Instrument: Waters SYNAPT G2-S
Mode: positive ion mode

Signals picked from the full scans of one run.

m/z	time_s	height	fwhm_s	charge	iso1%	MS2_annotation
723.4852	593	2.3e3	12	-	-
784.5798	598	2.1e5	25	1	44
732.5503	598	6.1e4	17	1	43
830.5130	598	3.6e3	22	1	51
796.5795	598	2.5e3	59	1	65
794.0565	602	3.6e3	24	1	25
758.5661	607	9.2e5	34	1	42	PC 34:2, C42H80NO8P [M+H]+
762.5789	607	2.7e3	32	-	-
413.3200	610	1.0e4	20	-	-
781.0481	610	9.1e3	32	1	25
369.2963	610	4.4e3	12	-	-
780.5481	619	1.6e6	17	1	44
796.5218	619	3.2e5	17	1	43
721.4743	619	3.5e4	17	1	46
828.5346	619	3.1e4	17	1	46
844.5157	619	1.5e4	24	1	49
754.5317	619	1.1e4	17	1	46
737.4486	619	1.0e4	17	1	48
574.3819	619	6.1e3	20	-	-
832.5745	619	5.5e3	48	-	-
597.4819	619	3.9e3	17	-	-
575.5004	619	3.0e3	17	-	-
818.4904	619	2.9e3	24	-	-
552.3997	619	2.6e3	25	-	-
794.4927	619	2.4e3	24	-	-
825.5547	619	2.4e3	17	-	-
849.5362	619	2.3e3	62	-	-
788.5400	622	5.1e3	35	1	53
810.5206	622	2.8e3	33	-	-
814.5543	627	4.4e3	17	1	44
788.5304	627	4.2e3	40	1	64
836.5346	627	3.3e3	17	1	38
847.5513	627	2.4e3	28	-	-
765.5191	631	5.2e3	28	-	-
749.5439	631	4.3e3	24	1	57
820.5063	631	4.0e3	17	-	-
772.6200	631	2.9e3	28	1	50
846.5538	631	2.3e3	32	-	-
849.5447	631	2.3e3	66	-	-
703.5653	635	2.4e3	17	-	-
810.5961	639	6.7e3	28	-	-	PC 38:4, C46H84NO8P [M+H]+
796.5809	639	3.7e3	25	1	45
790.5527	639	2.3e3	24	1	38
641.5081	642	8.8e3	20	1	42
657.4822	642	5.9e3	20	1	45
413.2644	647	2.7e3	23	1	42
834.5965	651	3.3e4	32	1	53	PC 40:6, C48H84NO8P [M+H]+
631.4672	651	6.6e3	16	-	-
616.4954	651	4.8e3	16	-	-
842.5270	655	4.3e3	13	1	29
808.5670	655	2.7e3	33	-	-
838.5539	659	9.5e3	23	1	49
820.5429	659	4.3e3	20	1	50
790.5557	664	2.8e4	20	1	44	C42H80NO10P [M+H]+
812.5366	664	1.9e4	20	1	48	C42H80NNaO10P+
828.5124	664	9.2e3	28	-	-
772.5446	664	6.6e3	20	1	59
816.5745	664	3.4e3	20	1	41
836.5361	667	4.3e3	16	1	45
715.4874	667	3.6e3	16	1	49
815.5532	667	3.2e3	15	1	45
699.5149	667	3.1e3	16	1	40
848.5247	667	2.5e3	16	-	-
818.5247	667	2.1e3	25	1	43
804.4992	671	2.5e3	28	-	-
828.5469	675	4.8e3	16	1	45
312.3254	675	3.7e3	25	-	-
672.4206	675	3.7e3	25	-	-
217.1045	683	2.3e3	144	-	-
822.5579	687	2.9e3	45	1	39
778.5341	692	3.9e3	36	1	55
563.4399	699	3.3e3	15	-	-
579.4134	699	2.3e3	12	-	-
586.5144	699	2.2e3	15	-	-
708.5075	707	7.4e4	13	1	45
663.4495	707	2.7e4	13	1	46
685.4310	707	2.3e4	13	1	45
701.4062	707	9.8e3	13	-	-
842.5058	707	8.5e3	25	1	48
607.3875	707	6.0e3	13	-	-
655.4667	707	3.7e3	16	-	-
844.5356	707	2.4e3	56	-	-
804.5494	712	3.4e4	25	1	50	PC 38:7, C46H78NO8P [M+H]+
826.5317	712	1.7e4	25	1	53
830.5656	715	4.1e4	20	1	49
754.5337	715	2.9e3	45	1	49
810.5971	723	2.5e4	48	1	53	PC 38:4, C46H84NO8P [M+H]+
848.5524	723	6.3e3	40	1	48
849.5460	723	2.2e3	28	-	-
672.6229	751	2.7e3	23	1	64
780.5492	755	4.0e4	28	1	46	PC 36:5, C44H78NO8P [M+H]+
802.5316	755	1.6e4	25	1	48	C44H78NNaO8P+
840.6812	755	1.0e4	20	1	52
817.6065	755	8.7e3	40	1	48
818.5061	755	8.2e3	25	1	47
632.6298	755	5.7e3	23	1	46
742.5150	755	3.7e3	12	-	-
841.6768	760	2.3e3	33	1	84
756.5492	763	5.9e4	25	-	-	PC 34:3, C42H78NO8P [M+H]+
833.5828	763	2.7e4	40	-	-
